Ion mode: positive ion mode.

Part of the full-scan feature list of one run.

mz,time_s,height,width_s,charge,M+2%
186.145,1054,3.2e1,6,-,-
523.497,1054,2.9e1,5,-,-
528.543,1054,2.7e1,8,-,-
758.720,1054,2.7e1,3,-,-
688.662,1055,5.4e1,4,-,-
589.531,1055,4.7e1,6,-,-
100.109,1055,6.8e1,4,-,-
182.186,1055,3.4e1,6,-,-
514.532,1055,2.4e1,5,-,-
487.371,1055,2.3e1,5,-,-
783.184,1055,2.1e1,3,-,-
100.111,1056,6.7e1,4,-,-
326.873,1056,3.3e1,5,-,-
651.512,1056,2.9e1,4,-,-
612.529,1056,2.3e1,4,-,-
103.955,1056,8.7e1,6,-,-
102.126,1056,5.2e1,6,-,-
105.954,1056,4.3e1,4,-,-
413.269,1056,3.8e1,9,-,-
526.533,1056,3.7e1,5,-,-
738.700,1056,2.1e1,5,-,-
684.631,1057,3.3e1,3,-,-
561.510,1057,3.0e1,5,-,-
545.472,1057,2.3e1,4,-,-
592.565,1057,7.7e1,6,-,-
578.562,1057,7.4e1,5,-,-
654.588,1057,3.4e1,6,-,-
697.643,1057,3.2e1,8,-,-
559.482,1057,3.0e1,8,-,-
573.510,1057,3.0e1,7,-,-
750.707,1057,2.9e1,8,-,-
584.597,1057,2.8e1,6,-,-
766.711,1057,2.7e1,7,-,-
508.933,1057,2.1e1,5,-,-
595.595,1058,4.6e1,5,-,-
641.557,1058,2.7e1,7,-,-
977.778,1058,2.4e1,4,-,-
704.670,1058,5.4e1,3,-,-
637.635,1058,4.6e1,11,-,-
669.612,1058,3.8e1,5,-,-
773.805,1058,3.3e1,7,-,-
802.783,1059,6.4e1,11,-,-
666.656,1059,6.3e1,4,-,-
401.932,1059,6.3e1,13,-,-
564.547,1059,6.1e1,2,-,-
758.698,1059,3.5e1,4,-,-
651.558,1059,2.4e1,4,-,-
623.607,1059,5.9e1,7,-,-
652.663,1059,4.5e1,5,-,-
1149.812,1059,3.2e1,4,-,-
551.533,1059,3.1e1,4,-,-
530.830,1059,3.1e1,4,-,-
1110.782,1060,7.2e1,10,1,-
630.580,1060,5.6e1,3,-,-
702.660,1060,5.5e1,3,-,-
550.527,1060,4.8e1,3,-,-
599.518,1060,3.3e1,11,-,-
537.504,1060,2.5e1,4,-,-
673.883,1060,7.1e1,9,-,-
678.671,1060,6.8e1,2,-,-
666.807,1060,4.6e1,8,-,-
870.760,1060,4.6e1,7,-,-
682.638,1060,4.5e1,7,-,-
841.794,1060,2.6e1,10,-,-
1353.741,1060,2.4e1,8,-,-
1042.798,1061,8.4e1,4,-,-
1006.747,1061,5.8e1,4,-,-
554.549,1061,4.7e1,4,-,-
540.538,1061,4.6e1,7,-,-
668.621,1061,4.6e1,7,-,-
1074.727,1061,4.4e1,10,-,-
1013.814,1061,4.4e1,8,-,-
1314.730,1061,4.3e1,9,-,-
1217.784,1061,3.3e1,6,-,-
229.139,1061,3.1e1,3,-,-
1346.672,1061,2.8e1,4,-,-
1181.707,1061,2.3e1,6,-,-
961.570,1061,2.0e1,5,-,-
542.548,1061,2.0e1,3,-,-
564.536,1061,7.9e1,3,-,-
692.671,1061,7.5e1,7,-,-
605.891,1061,6.7e1,8,-,-
734.796,1061,6.6e1,5,-,-
1246.753,1061,5.6e1,8,-,-
938.747,1061,5.2e1,12,-,-
1081.795,1061,4.6e1,8,-,-
682.623,1061,4.5e1,4,-,-
591.550,1061,4.1e1,5,-,-
1382.738,1061,3.8e1,5,1,-
1142.718,1061,3.7e1,8,-,-
613.530,1061,3.7e1,11,-,-
1278.702,1061,3.3e1,8,-,-
1210.709,1061,3.1e1,11,-,-
1421.767,1061,3.1e1,3,-,-
635.869,1061,2.5e1,8,-,-
787.822,1061,2.2e1,4,-,-
1223.732,1061,2.0e1,6,-,-
741.870,1062,6.5e1,11,-,-
635.620,1062,5.6e1,3,-,-
609.458,1062,4.9e1,8,-,-
617.574,1062,4.9e1,8,-,-
1221.739,1062,4.5e1,8,-,-
642.585,1062,4.1e1,6,-,-
689.664,1062,3.5e1,5,-,-
653.661,1062,2.4e1,4,-,-
1330.727,1062,2.0e1,4,-,-
638.634,1062,7.9e1,6,-,-
469.918,1062,7.9e1,13,-,-
877.842,1062,6.2e1,6,-,-
809.852,1062,5.9e1,11,-,-
537.911,1062,5.0e1,9,-,-
696.656,1062,4.7e1,5,-,-
588.539,1062,4.4e1,5,-,-
659.611,1062,4.2e1,4,-,-
589.536,1062,3.9e1,4,-,-
587.509,1062,3.8e1,8,-,-
622.438,1062,3.0e1,6,-,-
530.837,1062,2.8e1,3,-,-
960.577,1062,2.6e1,6,-,-
1285.758,1062,2.5e1,9,-,-
1247.736,1062,2.0e1,5,-,-
646.610,1063,7.3e1,3,-,-
690.653,1063,7.2e1,3,-,-
673.875,1063,5.8e1,5,-,-
595.583,1063,5.1e1,6,-,-
538.532,1063,5.0e1,6,-,-
945.820,1063,5.0e1,12,1,-
577.539,1063,4.5e1,7,-,-
1113.747,1063,3.5e1,8,-,-
557.476,1063,2.8e1,4,-,-
756.715,1063,2.7e1,6,-,-
712.876,1063,2.1e1,3,-,-
632.594,1063,8.7e1,8,-,-
1042.779,1063,6.9e1,4,-,-
1178.758,1063,5.6e1,10,-,-
621.601,1063,5.3e1,9,-,-
642.571,1063,4.6e1,4,-,-
563.527,1063,4.3e1,19,-,-
709.639,1063,2.8e1,8,-,-
531.454,1063,2.1e1,5,-,-
578.558,1064,7.7e1,8,-,-
630.591,1064,6.8e1,3,-,-
678.669,1064,6.8e1,5,-,-
568.574,1064,6.2e1,8,-,-
870.770,1064,6.1e1,12,-,-
550.519,1064,5.4e1,4,-,-
548.512,1064,4.8e1,6,-,-
273.167,1064,4.6e1,5,-,-
1414.672,1064,3.0e1,10,-,-
611.498,1064,2.8e1,4,-,-
555.559,1064,2.0e1,2,-,-
662.645,1064,7.9e1,10,-,-
590.560,1064,7.2e1,6,-,-
728.676,1064,4.6e1,7,-,-
716.690,1064,4.3e1,3,-,-
553.541,1064,3.7e1,7,-,-
687.640,1064,3.3e1,8,-,-
556.577,1064,3.1e1,3,-,-
701.651,1064,2.9e1,3,-,-
229.138,1064,2.5e1,4,-,-
1045.768,1064,2.4e1,4,-,-
532.475,1064,2.3e1,4,-,-
650.644,1065,8.4e1,5,-,-
636.623,1065,7.9e1,10,-,-
658.615,1065,6.2e1,12,-,-
641.576,1065,5.1e1,6,-,-
581.575,1065,5.0e1,6,-,-
1074.745,1065,4.9e1,6,-,-
629.567,1065,4.7e1,31,-,-
614.549,1065,4.3e1,13,-,-
1021.655,1065,4.2e1,4,-,-
570.582,1065,3.4e1,4,-,-
533.468,1065,2.3e1,8,-,-
582.597,1066,7.1e1,3,-,-
638.645,1066,6.7e1,6,1,-
877.843,1066,5.8e1,3,-,-
579.559,1066,5.7e1,9,-,-
537.905,1066,5.5e1,3,-,-
716.673,1066,5.2e1,4,-,-
938.768,1066,5.1e1,4,-,-
601.537,1066,4.6e1,5,-,-
574.522,1066,4.6e1,9,-,-
510.490,1066,3.9e1,4,-,-
657.597,1066,3.5e1,9,-,-
586.522,1066,3.5e1,5,-,-
587.519,1066,3.4e1,6,-,-
547.483,1066,2.9e1,6,-,-
197.973,1066,2.1e1,4,-,-
664.657,1066,7.5e1,4,-,-
624.629,1066,7.1e1,10,-,-
564.543,1066,6.8e1,5,-,-
591.558,1066,5.8e1,3,-,-
536.510,1066,4.9e1,11,-,-
649.642,1066,4.7e1,13,-,-
617.561,1066,4.5e1,4,-,-
522.498,1066,4.2e1,3,-,-
655.589,1066,3.7e1,5,-,-
215.125,1066,3.4e1,9,-,-
626.654,1066,3.0e1,5,-,-
703.672,1066,3.0e1,5,-,-
508.491,1066,2.9e1,3,-,-
1482.644,1066,2.4e1,5,-,-
735.793,1066,2.0e1,4,-,-
674.647,1067,7.5e1,18,-,-
676.652,1067,7.4e1,3,-,-
660.628,1067,7.2e1,7,1,-
605.566,1067,6.4e1,12,3,-
633.603,1067,6.3e1,28,-,-
686.640,1067,6.0e1,4,-,-
688.661,1067,5.8e1,4,-,-
635.622,1067,5.2e1,3,-,-
631.585,1067,5.1e1,6,-,-
643.586,1067,4.9e1,7,-,-
670.623,1067,4.9e1,3,-,-
526.525,1067,4.5e1,6,-,-
659.618,1067,3.9e1,4,-,-
583.590,1067,3.2e1,8,-,-
512.512,1067,2.8e1,2,-,-
539.526,1067,2.7e1,11,-,-
650.836,1067,2.2e1,4,-,-
593.573,1067,5.2e1,4,-,-
685.614,1067,3.3e1,9,-,-
673.634,1067,3.1e1,5,-,-
766.729,1067,2.6e1,4,-,-
688.649,1068,5.9e1,7,-,-
645.600,1068,5.6e1,4,-,-
565.540,1068,4.5e1,5,-,-
684.626,1068,3.7e1,7,-,-
726.670,1068,3.6e1,5,-,-
496.478,1068,2.8e1,3,-,-
103.957,1068,8.0e1,7,-,-
651.648,1068,4.6e1,13,-,-
675.653,1068,3.4e1,4,-,-
102.506,1069,4.9e1,3,-,-
539.202,1069,4.8e1,2,-,-
256.905,1070,8.5e1,6,-,-
117.960,1070,6.4e1,2,-,-
183.963,1070,4.0e1,5,-,-
449.258,1070,3.3e1,3,-,-
270.884,1070,9.0e1,4,-,-
169.979,1070,6.0e1,7,-,-
358.807,1070,5.4e1,5,-,-
337.269,1070,2.7e1,3,-,-
274.857,1071,8.0e1,5,-,-
111.981,1071,7.8e1,5,-,-
165.984,1071,7.7e1,6,-,-
240.887,1071,3.3e1,6,-,-
396.729,1072,5.3e1,3,-,-
343.804,1072,2.0e1,3,-,-
254.911,1073,8.3e1,4,1,-
396.736,1073,7.4e1,4,-,-
239.888,1073,7.2e1,7,-,-
354.831,1073,7.0e1,4,-,-
413.733,1073,3.4e1,3,-,-
546.639,1073,3.2e1,3,-,-
272.875,1073,3.0e1,4,-,-
212.883,1073,3.0e1,5,-,-
217.863,1073,2.6e1,4,-,-
253.906,1073,8.0e1,5,-,-
353.830,1073,7.4e1,4,-,-
172.955,1073,5.2e1,4,-,-
314.811,1073,4.8e1,3,-,-
425.755,1073,4.4e1,4,-,-
458.740,1073,3.8e1,4,-,-
174.954,1073,3.2e1,2,-,-
444.718,1073,2.0e1,3,-,-
131.931,1074,5.0e1,4,-,-
370.833,1074,3.8e1,4,-,-
520.717,1074,2.6e1,3,-,-
133.925,1074,2.5e1,4,-,-
271.891,1074,2.7e1,5,-,-
301.889,1074,2.4e1,7,-,-
270.887,1075,4.9e1,5,-,-
434.708,1075,2.1e1,6,-,-
112.959,1075,4.6e1,7,-,-
156.967,1075,4.0e1,13,-,-
159.966,1076,6.1e1,17,-,-
117.934,1076,3.6e1,23,-,-
420.785,1076,3.1e1,3,-,-
126.964,1076,3.1e1,4,-,-
408.784,1076,2.8e1,9,-,-
149.953,1076,4.6e1,10,-,-
110.519,1076,3.2e1,9,-,-
163.991,1076,2.7e1,7,-,-
147.967,1077,5.8e1,13,-,-
145.931,1077,4.4e1,6,-,-
199.987,1077,2.4e1,5,-,-
309.836,1077,3.0e1,4,-,-
350.865,1077,2.6e1,11,-,-
139.963,1078,4.4e1,8,-,-
185.962,1078,3.6e1,3,-,-
126.960,1078,3.4e1,5,-,-
146.977,1078,2.2e1,5,-,-
185.917,1078,2.1e1,8,-,-
112.958,1078,5.4e1,19,-,-
414.739,1079,5.0e1,15,-,-
171.993,1080,6.5e1,13,-,-
386.833,1080,3.9e1,6,-,-
410.770,1080,2.1e1,9,-,-
455.756,1080,3.1e1,5,-,-
125.471,1080,2.6e1,8,-,-
305.867,1081,4.4e1,5,-,-
223.911,1081,2.6e1,8,-,-
134.474,1081,2.0e1,8,-,-
210.923,1081,4.1e1,12,-,-
490.727,1082,2.0e1,6,-,-
142.964,1083,6.4e1,13,-,-
140.963,1083,2.0e1,4,-,-
133.969,1083,2.4e1,10,-,-
259.881,1084,3.0e1,6,-,-
334.870,1084,6.3e1,9,-,-
386.826,1084,3.4e1,6,-,-
169.977,1085,2.7e1,7,-,-
263.857,1085,2.3e1,2,-,-
275.889,1086,3.6e1,5,-,-
415.749,1086,2.3e1,11,-,-
310.847,1086,5.3e1,15,-,-
165.447,1086,4.8e1,14,-,-
185.922,1086,2.0e1,4,-,-
115.965,1087,3.8e1,17,-,-
114.965,1087,6.7e1,21,-,-
142.960,1088,6.3e1,14,-,-
287.884,1088,5.5e1,9,1,-
453.761,1088,2.4e1,5,-,-
154.991,1089,8.6e1,5,-,-
186.959,1089,5.9e1,6,-,-
293.846,1089,4.9e1,11,-,-
111.970,1090,7.4e1,16,-,-
408.782,1090,2.9e1,8,1,-
363.785,1090,3.5e1,10,-,-
303.876,1090,2.4e1,9,-,-
139.962,1091,6.3e1,9,-,-
287.890,1091,5.1e1,7,-,-
263.863,1091,3.1e1,9,-,-
241.885,1091,2.4e1,3,-,-
244.867,1091,2.3e1,6,-,-
142.962,1092,6.4e1,29,-,-
115.968,1092,4.3e1,6,-,-
287.885,1093,5.7e1,7,-,-
275.890,1093,2.2e1,6,-,-
112.956,1093,2.8e1,7,-,-
259.885,1094,2.4e1,7,-,-
115.966,1096,3.1e1,12,-,-
143.959,1097,4.5e1,20,-,-
408.783,1097,2.7e1,4,-,-
263.866,1097,2.8e1,4,-,-
414.739,1097,2.8e1,8,-,-
117.937,1102,3.2e1,7,-,-
154.986,1103,4.2e1,5,-,-
186.960,1103,4.9e1,3,-,-
112.954,1103,2.5e1,4,-,-
408.790,1103,2.1e1,5,-,-
263.865,1104,2.6e1,9,-,-
143.959,1104,4.8e1,28,-,-
293.848,1104,3.0e1,6,-,-
186.956,1106,4.8e1,17,-,-
111.972,1107,3.1e1,7,-,-
145.932,1107,3.8e1,6,-,-
241.882,1108,2.0e1,4,-,-
159.966,1110,2.8e1,10,-,-
135.942,1110,2.1e1,8,-,-
130.969,1112,6.7e1,3,-,-
107.950,1113,2.0e1,7,-,-
130.966,1114,7.1e1,25,-,-
145.956,1115,2.0e1,5,-,-
186.960,1116,3.3e1,5,-,-
159.966,1116,2.4e1,6,-,-
114.968,1117,2.0e1,5,-,-
107.955,1119,2.1e1,7,-,-
100.933,1120,2.5e1,10,-,-
186.960,1122,3.3e1,3,-,-
142.962,1124,2.8e1,7,-,-
146.939,1124,2.5e1,16,-,-
135.946,1127,3.8e1,22,-,-
139.960,1127,2.4e1,3,-,-
145.933,1128,4.7e1,11,-,-
146.937,1129,2.6e1,12,-,-
100.931,1130,2.5e1,15,-,-
145.929,1131,3.5e1,10,-,-
246.861,1132,2.2e1,4,-,-
142.957,1132,2.5e1,3,-,-
258.885,1135,2.8e1,6,-,-
142.963,1135,2.4e1,6,-,-
118.942,1137,6.9e1,60,1,-
139.966,1139,2.4e1,11,-,-
142.967,1139,2.2e1,4,-,-
135.943,1140,3.6e1,9,-,-
143.959,1142,3.5e1,22,-,-
258.883,1143,2.1e1,8,-,-
145.933,1144,4.4e1,10,-,-
186.957,1145,2.1e1,5,-,-
163.936,1146,2.2e1,3,-,-
145.930,1151,3.4e1,5,-,-
258.890,1155,2.0e1,7,-,-
145.934,1157,3.7e1,5,-,-
128.948,1157,3.5e1,4,-,-
145.931,1162,3.9e1,10,-,-
